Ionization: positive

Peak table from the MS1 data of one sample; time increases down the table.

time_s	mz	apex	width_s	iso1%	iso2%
1046	618.598	6.3e1	10	-	-
1046	694.494	4.1e1	4	-	-
1046	589.548	3.8e1	8	-	-
1046	385.302	2.8e1	3	-	-
1046	904.527	5.5e1	5	63	-
1046	582.588	5.4e1	4	-	-
1046	495.458	1.5e1	4	-	-
1047	789.494	6.3e1	2	-	-
1047	860.620	4.2e1	2	-	-
1047	751.527	4.0e1	5	-	-
1047	553.554	3.6e1	6	-	-
1047	745.421	3.5e1	3	-	-
1047	529.416	3.1e1	4	-	-
1047	854.596	2.5e1	3	-	-
1047	518.460	1.8e1	5	-	-
1047	843.533	6.5e1	3	-	-
1047	780.530	6.1e1	4	43	-
1047	863.614	5.4e1	3	-	-
1047	749.472	5.3e1	4	-	-
1047	665.356	5.0e1	4	-	-
1047	836.588	5.0e1	3	-	-
1047	619.602	4.7e1	5	-	-
1047	816.492	3.1e1	4	-	-
1047	487.378	3.1e1	4	-	-
1047	876.622	2.9e1	5	-	-
1047	584.499	2.4e1	5	-	-
1047	706.396	2.1e1	2	-	-
1047	689.521	1.6e1	5	-	-
1048	765.446	5.7e1	5	-	-
1048	775.547	4.8e1	4	-	-
1048	612.562	3.9e1	6	-	-
1048	686.656	3.7e1	6	-	-
1048	718.731	3.2e1	10	-	-
1048	638.659	4.7e1	7	-	-
1048	556.461	2.0e1	6	-	-
1048	102.093	1.6e1	10	-	-
1049	590.570	6.5e1	5	-	-
1049	616.583	4.6e1	2	-	-
1049	534.501	4.3e1	5	-	-
1049	635.640	3.7e1	6	-	-
1049	584.611	3.4e1	5	-	-
1049	569.578	3.3e1	3	-	-
1049	523.498	3.1e1	12	-	-
1049	512.526	2.5e1	5	-	-
1049	596.602	6.4e1	3	-	-
1049	610.622	6.2e1	6	-	-
1049	609.606	4.6e1	6	-	-
1049	524.511	4.1e1	10	-	-
1049	533.480	3.5e1	9	-	-
1049	628.574	3.5e1	5	-	-
1049	659.614	3.4e1	3	-	-
1049	633.611	3.4e1	7	-	-
1049	597.624	2.7e1	12	-	-
1049	399.312	2.6e1	5	-	-
1049	598.637	2.3e1	4	-	-
1049	526.437	1.8e1	4	-	-
1050	664.674	6.2e1	9	-	-
1050	540.554	5.6e1	43	-	-
1050	662.654	5.3e1	8	-	-
1050	603.560	4.6e1	11	-	-
1050	672.635	3.8e1	9	-	-
1050	668.626	3.6e1	3	-	-
1050	586.525	3.1e1	3	-	-
1050	704.716	2.8e1	5	-	-
1050	313.236	2.5e1	4	-	-
1050	498.512	2.0e1	6	-	-
1050	605.579	5.4e1	7	-	-
1050	562.535	5.1e1	13	-	-
1050	537.516	4.1e1	5	-	-
1050	617.588	3.4e1	4	-	-
1050	961.587	3.3e1	6	-	-
1050	525.523	2.7e1	11	-	-
1050	485.387	1.9e1	4	-	-
1050	410.356	1.5e1	6	-	-
1050	124.091	1.5e1	4	-	-
1051	581.583	3.7e1	5	-	-
1051	443.332	3.0e1	6	-	-
1051	547.506	2.5e1	5	-	-
1051	517.455	2.2e1	4	-	-
1051	527.536	2.1e1	3	-	-
1051	610.636	5.6e1	5	-	-
1051	597.607	2.4e1	4	-	-
1051	506.474	2.1e1	3	-	-
1052	648.650	5.6e1	4	-	-
1052	579.561	5.1e1	7	-	-
1052	624.640	4.9e1	4	-	-
1052	535.500	4.1e1	5	-	-
1052	385.299	2.8e1	7	-	-
1052	496.491	2.4e1	4	-	-
1052	542.567	2.3e1	7	-	-
1052	509.496	2.1e1	6	-	-
1052	541.445	1.8e1	6	-	-
1052	407.340	1.5e1	5	-	-
1052	261.134	1.5e1	4	-	-
1052	482.397	1.4e1	7	-	-
1052	538.535	5.6e1	4	-	-
1052	644.606	5.5e1	10	-	-
1052	521.489	3.6e1	3	-	-
1052	658.632	3.6e1	3	-	-
1052	546.505	3.5e1	6	-	-
1052	670.614	3.1e1	4	-	-
1052	702.698	2.8e1	4	-	-
1052	341.273	1.6e1	6	-	-
1052	481.451	1.4e1	4	-	-
1053	526.541	4.2e1	6	-	-
1053	647.621	3.6e1	7	-	-
1053	651.664	3.6e1	7	-	-
1053	531.460	2.2e1	4	-	-
1053	689.538	2.0e1	8	-	-
1053	653.695	1.5e1	5	-	-
1053	170.102	1.4e1	5	-	-
1053	577.550	5.2e1	10	-	-
1053	619.601	4.0e1	5	-	-
1053	600.536	3.6e1	7	-	-
1053	520.494	3.4e1	12	-	-
1053	528.432	2.5e1	5	-	-
1053	765.555	1.9e1	3	-	-
1053	515.437	1.4e1	3	-	-
1054	631.592	4.3e1	26	-	-
1054	549.519	4.3e1	3	-	-
1054	672.659	4.1e1	6	-	-
1054	654.598	3.2e1	4	-	-
1054	645.614	3.2e1	8	-	-
1054	534.510	3.0e1	5	-	-
1054	611.637	2.9e1	4	-	-
1054	473.237	1.9e1	4	-	-
1054	339.349	1.6e1	5	-	-
1054	473.374	1.4e1	5	-	-
1054	719.738	1.4e1	4	-	-
1054	676.673	5.6e1	30	-	-
1054	591.569	5.0e1	8	-	-
1054	563.524	3.9e1	5	-	-
1054	629.572	2.9e1	6	-	-
1054	112.091	2.4e1	5	-	-
1054	406.330	2.1e1	3	-	-
1055	182.196	5.4e1	51	-	-
1055	616.585	4.0e1	6	-	-
1055	599.539	3.5e1	5	-	-
1055	102.131	3.4e1	13	-	-
1055	313.243	3.1e1	6	-	-
1055	413.280	2.8e1	7	-	-
1055	558.502	2.7e1	13	-	-
1055	547.491	2.7e1	5	-	-
1055	611.550	2.7e1	5	-	-
1055	961.602	2.4e1	5	-	-
1055	519.460	2.1e1	6	-	-
1055	574.538	4.9e1	4	-	-
1055	692.704	3.5e1	5	-	-
1055	764.533	2.3e1	4	-	-
1055	545.483	2.1e1	10	-	-
1055	518.474	2.1e1	4	-	-
1055	190.996	2.0e1	2	-	-
1056	524.513	4.3e1	5	-	-
1056	575.523	4.2e1	9	-	-
1056	704.712	3.3e1	4	-	-
1056	513.415	2.1e1	5	-	-
1056	543.461	2.0e1	6	-	-
1056	646.631	6.5e1	9	-	-
1056	357.263	5.1e1	6	-	-
1056	538.543	4.9e1	5	-	-
1056	698.652	3.0e1	9	-	-
1056	685.453	2.7e1	4	-	-
1056	728.703	2.6e1	4	-	-
1056	493.452	1.7e1	5	-	-
1056	391.291	1.7e1	5	-	-
1057	678.679	5.9e1	17	-	-
1057	602.566	5.5e1	5	-	-
1057	357.271	4.4e1	10	-	-
1057	158.969	4.2e1	10	-	-
1057	633.615	3.9e1	8	-	-
1057	569.580	3.2e1	5	-	-
1057	129.991	3.1e1	14	-	-
1057	689.600	3.1e1	3	-	-
1057	498.904	1.5e1	3	-	-
1057	528.560	1.4e1	4	-	-
1057	483.464	1.3e1	5	-	-
1057	536.527	4.8e1	4	-	-
1057	445.323	3.1e1	15	-	-
1057	539.539	2.9e1	5	-	-
1057	571.494	2.6e1	5	-	-
1057	707.493	2.0e1	4	-	-
1058	560.519	4.8e1	6	-	-
1058	686.665	3.4e1	8	-	-
1058	750.546	3.2e1	6	-	-
1058	544.479	2.4e1	9	-	-
1058	541.557	1.9e1	7	-	-
1058	635.630	4.6e1	14	-	-
1058	675.647	3.1e1	5	-	-
1058	362.930	2.6e1	5	-	-
1058	542.574	2.2e1	10	-	-
1058	619.451	1.8e1	3	-	-
1059	413.277	3.6e1	3	-	-
1059	702.684	3.4e1	5	-	-
1059	684.641	3.4e1	4	-	-
1059	751.528	3.0e1	4	-	-
1059	694.713	2.8e1	5	-	-
1059	558.494	2.3e1	5	-	-
1059	495.464	2.0e1	4	-	-
1059	265.969	5.5e1	10	-	-
1059	672.626	4.7e1	3	-	-
1059	605.587	4.5e1	13	-	-
1059	534.497	3.9e1	12	-	-
1059	584.603	3.5e1	10	-	-
1059	549.523	3.4e1	4	-	-
1059	505.449	1.6e1	3	-	-
1060	652.668	4.9e1	10	-	-
1060	626.652	2.4e1	6	-	-
1060	619.589	4.4e1	9	-	-
1060	524.522	4.3e1	5	-	-
1060	667.687	2.3e1	5	-	-
1060	469.932	2.1e1	7	-	-
1060	733.571	2.0e1	5	-	-
1060	507.474	1.8e1	5	-	-
1060	703.686	1.5e1	5	-	-
1061	538.532	5.3e1	5	-	-
1061	532.489	3.2e1	9	-	-
1061	504.451	1.9e1	12	-	-
1061	663.663	4.0e1	7	-	-
1061	617.584	3.9e1	3	-	-
1061	526.537	3.7e1	3	-	-
1061	597.612	3.5e1	7	-	-
1061	521.487	3.2e1	10	-	-
1061	681.711	2.4e1	6	-	-
1061	362.936	1.9e1	5	-	-
1062	590.564	6.1e1	20	-	-
1062	591.564	5.5e1	5	-	-
1062	562.538	5.3e1	4	-	-
1062	548.523	4.9e1	18	-	-
1062	614.549	3.9e1	6	-	-
1062	430.925	2.1e1	4	-	-
1062	674.660	5.7e1	16	-	-
1062	624.645	5.6e1	9	-	-
1062	568.572	5.4e1	5	-	-
1062	616.582	5.1e1	7	-	-
1062	628.583	4.4e1	13	-	-
1062	549.517	4.4e1	7	-	-
1062	700.680	3.6e1	5	-	-
1062	534.506	3.6e1	7	-	-
1062	688.682	3.4e1	4	-	-
1062	545.478	2.7e1	6	-	-
1062	380.347	1.8e1	5	-	-
1062	399.313	1.6e1	7	-	-
1063	676.671	6.4e1	8	-	-
1063	603.558	4.2e1	7	-	-
1063	623.638	4.2e1	5	-	-
1063	647.627	4.1e1	5	-	-
1063	551.530	3.9e1	5	-	-
1063	587.528	3.8e1	4	-	-
1063	718.706	3.4e1	5	-	-
1063	659.625	2.9e1	7	-	-
1063	730.702	2.8e1	4	-	-
1063	492.457	1.8e1	4	-	-
1063	527.549	1.7e1	9	-	-
1063	646.629	5.4e1	4	-	-
1063	666.689	4.3e1	11	-	-
1063	615.561	4.2e1	9	-	-
1063	642.589	3.8e1	8	-	-
1063	546.499	3.2e1	3	-	-
1063	613.530	3.1e1	6	-	-
1063	694.505	2.9e1	9	-	-
1063	508.480	2.7e1	5	-	-
1063	528.544	2.1e1	4	-	-
1063	746.763	2.1e1	5	-	-
1063	304.981	1.4e1	5	-	-
1064	633.601	5.3e1	12	-	-
1064	635.621	5.2e1	5	-	-
1064	588.550	5.0e1	27	-	-
1064	522.504	4.1e1	9	-	-
1064	443.327	2.8e1	5	-	-
1064	750.517	2.1e1	3	-	-
1064	763.535	2.0e1	3	-	-
1064	550.536	6.3e1	28	-	-
1064	644.614	5.8e1	7	-	-
1064	577.545	5.4e1	8	-	-
1064	536.517	5.4e1	28	-	-
1064	589.549	5.3e1	5	-	-
1064	554.557	5.2e1	5	-	-
1064	601.546	4.5e1	10	-	-
1064	533.492	3.2e1	3	-	-
1064	547.495	3.2e1	8	-	-
1064	704.697	2.9e1	4	-	-
1064	690.706	2.9e1	3	-	-
1064	541.559	2.4e1	3	-	-
1064	683.616	2.2e1	5	-	-
1064	744.719	2.1e1	5	-	-
1064	584.499	2.0e1	4	-	-
1064	480.459	1.7e1	5	-	-
1064	544.492	1.7e1	5	-	-
1065	582.592	5.9e1	8	56	-
1065	535.499	4.3e1	9	-	-
1065	217.108	3.8e1	7	-	-
1065	510.507	3.6e1	5	-	-
1065	559.498	3.2e1	8	-	-
1065	643.586	3.2e1	5	-	-
1065	626.556	3.1e1	8	-	-
1065	486.258	2.9e1	8	-	-
1065	506.472	2.2e1	3	-	-
1065	149.938	1.5e1	8	-	-
1065	602.568	6.1e1	3	-	-
1065	338.349	5.4e1	7	-	-
1065	617.574	5.0e1	5	-	-
1065	678.693	4.8e1	5	-	-
1065	548.515	4.7e1	4	-	-
1065	630.592	4.6e1	5	-	-
1065	690.687	4.1e1	5	-	-
1065	595.598	3.9e1	3	-	-
1065	525.523	3.9e1	7	-	-
1065	401.298	3.4e1	5	-	-
1065	520.491	3.3e1	10	-	-
1065	537.513	3.2e1	4	-	-
1065	496.486	2.8e1	5	44	-
1065	597.622	2.7e1	3	-	-
1065	627.568	2.5e1	3	-	-
1066	624.634	5.3e1	4	-	-
1066	526.529	4.9e1	4	-	-
1066	575.526	4.8e1	6	-	-
1066	574.529	4.5e1	12	-	-
1066	581.588	4.3e1	5	-	-
1066	558.502	3.1e1	4	-	-
1066	265.967	3.1e1	5	-	-
1066	528.861	2.8e1	2	-	-
1066	543.471	2.0e1	4	-	-
1066	568.583	6.4e1	12	-	-
1066	561.517	4.0e1	6	-	-
1066	569.596	2.8e1	3	-	-
1066	557.482	2.7e1	4	-	-
1066	740.707	2.0e1	3	-	-
1066	719.551	1.9e1	5	-	-
1067	686.669	4.5e1	5	-	-
1067	524.520	4.3e1	4	-	-
1069	106.089	5.3e1	2	-	-
1069	103.508	5.4e1	2	-	-
1069	758.587	5.2e1	2	-	-
1069	439.811	3.7e1	3	-	-
1070	341.904	6.5e1	2	-	-
1070	449.272	5.0e1	3	-	-
1070	538.202	3.1e1	3	-	-
1070	451.257	1.6e1	6	-	-
1070	158.010	4.4e1	6	-	-
1070	155.978	2.8e1	4	-	-
1070	479.725	2.0e1	6	-	-
1071	169.982	5.6e1	3	-	-
1071	246.876	3.3e1	3	-	-
1071	196.000	2.1e1	6	-	-
1071	300.901	5.5e1	2	-	-
1072	108.962	2.1e1	3	-	-
1072	360.814	1.4e1	4	-	-
1072	126.969	3.2e1	4	-	-
1073	354.837	3.1e1	5	-	-
1073	240.897	2.9e1	4	-	-
1073	458.753	2.5e1	5	-	-
1073	446.720	1.8e1	4	-	-
1073	355.840	1.6e1	5	-	-
1073	353.837	4.5e1	2	-	-
1073	139.928	2.4e1	4	-	-
1074	294.865	2.9e1	6	-	-
1074	174.964	3.2e1	7	-	-
1074	410.773	2.2e1	3	-	-
1075	275.888	6.3e1	6	-	-
1075	171.997	6.1e1	6	-	-
1075	126.966	3.9e1	8	-	-
1076	145.935	5.2e1	9	-	-
1076	130.009	2.2e1	3	-	-
1076	102.016	1.9e1	6	-	-
1076	163.995	1.8e1	6	-	-
1076	127.458	1.4e1	10	-	-
1077	110.522	3.2e1	15	-	-
1077	140.960	3.1e1	4	-	-
1077	153.992	2.2e1	6	-	-
1077	176.979	2.0e1	8	-	-
1077	127.969	1.9e1	13	-	-
1077	109.020	1.5e1	7	-	-
1077	139.967	4.1e1	5	-	-
1077	494.812	2.8e1	4	-	-
1077	597.651	1.5e1	4	-	-
1078	259.895	4.1e1	4	-	-
1078	137.991	2.4e1	6	-	-
1078	108.965	1.4e1	4	-	-
1078	169.982	5.9e1	7	17	-
1078	304.897	5.3e1	10	-	-
1078	144.986	3.5e1	11	-	-
1078	141.002	1.5e1	4	-	-
1079	453.790	5.5e1	8	-	-
1079	156.974	5.4e1	10	-	-
1079	117.943	3.3e1	6	-	-
1079	275.894	4.9e1	6	-	-
1079	143.967	3.4e1	11	-	-
1079	260.879	3.2e1	6	-	-
1079	512.836	2.6e1	4	-	-
1079	100.511	2.0e1	10	-	-
1080	139.001	2.4e1	6	-	-
1080	200.999	2.1e1	4	-	-
1080	256.890	3.0e1	7	-	-
1080	236.942	1.7e1	7	-	-
1080	153.003	1.5e1	7	-	-
1081	115.972	3.5e1	10	-	-
1081	276.905	2.3e1	3	-	-
1081	217.870	2.1e1	4	-	-
1081	206.437	1.5e1	5	-	-
1082	117.939	2.9e1	14	-	-
